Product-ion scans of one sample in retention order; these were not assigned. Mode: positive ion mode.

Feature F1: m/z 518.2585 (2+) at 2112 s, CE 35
411.351 [100]
466.717 [3]
471.856 [2]
480.776 [23]
481.413 [2]
508.567 [3]
509.452 [2]
724.545 [2]
821.500 [13]
847.575 [2]

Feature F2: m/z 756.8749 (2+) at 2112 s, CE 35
544.331 [100]
545.442 [44]
673.506 [44]
674.388 [23]
682.680 [76]
683.468 [48]
969.499 [87]
970.498 [58]
1116.755 [30]
1117.676 [31]

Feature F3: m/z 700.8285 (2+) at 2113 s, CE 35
587.108 [100]
588.005 [14]
751.530 [3]
961.617 [7]
962.544 [4]
1172.588 [3]

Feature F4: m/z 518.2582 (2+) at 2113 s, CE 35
215.124 [2]
411.345 [100]
480.832 [23]
481.450 [3]
508.763 [2]
821.505 [16]

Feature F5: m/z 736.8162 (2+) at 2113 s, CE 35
606.989 [9]
613.826 [12]
628.913 [19]
637.865 [10]
646.878 [68]
655.866 [100]
669.970 [6]
688.020 [17]
718.673 [12]
723.210 [6]

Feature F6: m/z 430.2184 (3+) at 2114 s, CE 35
353.279 [38]
354.220 [3]
412.445 [17]
418.370 [79]
420.723 [3]
441.822 [10]
450.822 [36]
459.795 [100]
460.447 [11]
513.278 [3]

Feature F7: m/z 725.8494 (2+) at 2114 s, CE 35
563.841 [10]
603.156 [45]
609.119 [12]
618.068 [100]
627.022 [6]
635.877 [6]
708.011 [73]
708.973 [6]
714.506 [5]
843.517 [4]

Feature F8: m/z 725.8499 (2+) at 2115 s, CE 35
563.969 [17]
594.017 [9]
603.061 [50]
608.894 [17]
617.961 [100]
626.841 [7]
635.993 [3]
698.873 [5]
708.003 [72]
710.435 [3]

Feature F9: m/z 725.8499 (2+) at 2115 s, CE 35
564.022 [9]
594.120 [8]
603.111 [66]
608.927 [7]
609.555 [8]
618.117 [100]
627.059 [9]
698.821 [5]
708.056 [83]
716.981 [6]

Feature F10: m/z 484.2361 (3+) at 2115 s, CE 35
412.711 [10]
418.550 [30]
424.482 [35]
430.522 [15]
472.484 [20]
627.168 [64]
627.980 [10]
635.948 [100]
636.583 [66]
645.108 [62]

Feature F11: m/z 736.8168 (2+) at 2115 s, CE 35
613.858 [13]
628.964 [19]
637.019 [5]
637.943 [7]
646.852 [65]
655.884 [100]
679.046 [6]
687.816 [11]
718.732 [17]
886.891 [6]

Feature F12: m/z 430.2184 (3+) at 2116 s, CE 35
225.035 [3]
353.117 [32]
412.435 [17]
418.378 [72]
441.801 [8]
450.824 [29]
451.649 [2]
459.780 [100]
460.467 [14]
523.757 [4]

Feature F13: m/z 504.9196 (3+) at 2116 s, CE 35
440.246 [3]
449.418 [19]
455.372 [3]
485.511 [4]
623.919 [4]
633.064 [13]
673.634 [11]
682.605 [100]

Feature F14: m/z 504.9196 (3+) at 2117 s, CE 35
449.498 [18]
455.468 [3]
624.067 [3]
633.092 [11]
673.635 [9]
682.717 [100]

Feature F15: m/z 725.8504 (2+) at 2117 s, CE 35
563.832 [15]
594.017 [5]
602.968 [68]
608.956 [16]
617.952 [100]
627.019 [8]
635.861 [7]
698.840 [6]
708.046 [78]
716.971 [4]

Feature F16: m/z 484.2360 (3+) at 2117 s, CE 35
412.547 [5]
418.597 [21]
424.554 [37]
430.547 [8]
472.421 [17]
627.120 [35]
636.161 [100]
637.072 [12]
645.129 [42]
645.993 [7]

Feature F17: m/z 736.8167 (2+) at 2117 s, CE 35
606.919 [7]
613.941 [13]
628.879 [20]
636.880 [4]
637.929 [11]
646.865 [59]
655.849 [100]
678.929 [8]
687.927 [15]
718.856 [12]

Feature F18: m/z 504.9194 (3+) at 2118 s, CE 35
440.174 [5]
449.468 [39]
455.345 [4]
485.331 [6]
624.068 [8]
632.898 [18]
633.500 [7]
673.654 [16]
682.458 [100]
683.070 [70]

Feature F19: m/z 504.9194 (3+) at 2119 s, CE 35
440.287 [3]
449.386 [21]
455.296 [4]
485.554 [5]
623.993 [5]
633.110 [14]
673.596 [11]
682.577 [100]

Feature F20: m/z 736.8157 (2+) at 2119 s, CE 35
598.255 [5]
607.102 [9]
613.870 [7]
629.526 [6]
637.930 [5]
647.099 [52]
656.035 [100]
679.011 [6]
688.094 [16]
719.047 [14]

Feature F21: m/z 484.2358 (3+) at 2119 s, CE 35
412.647 [7]
418.521 [21]
424.511 [24]
430.580 [14]
472.393 [14]
627.111 [33]
636.114 [100]
637.139 [12]
645.176 [41]
646.071 [4]

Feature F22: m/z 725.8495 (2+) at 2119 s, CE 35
563.879 [11]
594.193 [7]
603.127 [62]
609.133 [15]
618.177 [100]
619.206 [4]
627.022 [8]
635.862 [5]
708.110 [97]
716.995 [11]

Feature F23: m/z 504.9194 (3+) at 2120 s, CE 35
440.000 [2]
449.434 [21]
485.389 [6]
624.091 [7]
633.024 [15]
673.591 [10]
682.594 [100]

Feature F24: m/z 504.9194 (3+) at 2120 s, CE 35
449.402 [30]
455.328 [6]
485.650 [8]
624.152 [9]
632.905 [15]
633.604 [7]
673.392 [6]
674.025 [9]
682.462 [100]
683.077 [59]

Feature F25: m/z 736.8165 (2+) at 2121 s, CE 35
614.050 [9]
629.108 [17]
637.996 [4]
647.023 [56]
655.981 [100]
678.921 [6]
687.914 [9]
688.518 [5]
718.801 [6]
719.416 [8]

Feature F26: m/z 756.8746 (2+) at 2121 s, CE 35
544.299 [79]
545.323 [12]
673.622 [63]
682.647 [85]
739.305 [17]
748.208 [20]
969.562 [100]
970.628 [28]
1116.552 [32]
1117.653 [17]

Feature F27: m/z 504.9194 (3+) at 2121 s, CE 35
440.123 [4]
449.524 [22]
455.431 [5]
485.162 [4]
486.117 [2]
623.987 [4]
633.122 [16]
673.697 [8]
682.700 [100]
683.601 [15]

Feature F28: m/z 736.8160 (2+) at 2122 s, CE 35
598.116 [7]
614.082 [10]
629.058 [23]
638.238 [11]
647.129 [59]
656.033 [100]
688.233 [13]
719.135 [16]
840.688 [5]
1002.300 [5]

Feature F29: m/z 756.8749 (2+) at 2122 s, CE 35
544.345 [86]
545.445 [13]
632.964 [14]
673.648 [48]
682.633 [82]
969.508 [100]
970.629 [29]
1116.552 [30]
1117.625 [12]
1244.587 [14]

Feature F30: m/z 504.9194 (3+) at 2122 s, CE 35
449.580 [24]
455.357 [5]
485.470 [6]
623.904 [3]
633.084 [10]
634.045 [2]
673.683 [7]
674.477 [2]
682.711 [100]
683.710 [14]

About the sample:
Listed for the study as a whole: food metagenome, blank sample
Mass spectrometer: LTQ-FT (Thermo Fisher Scientific)
Sample: food: Lactic acid bacteria beverages; organism: food metagenome
Dataset: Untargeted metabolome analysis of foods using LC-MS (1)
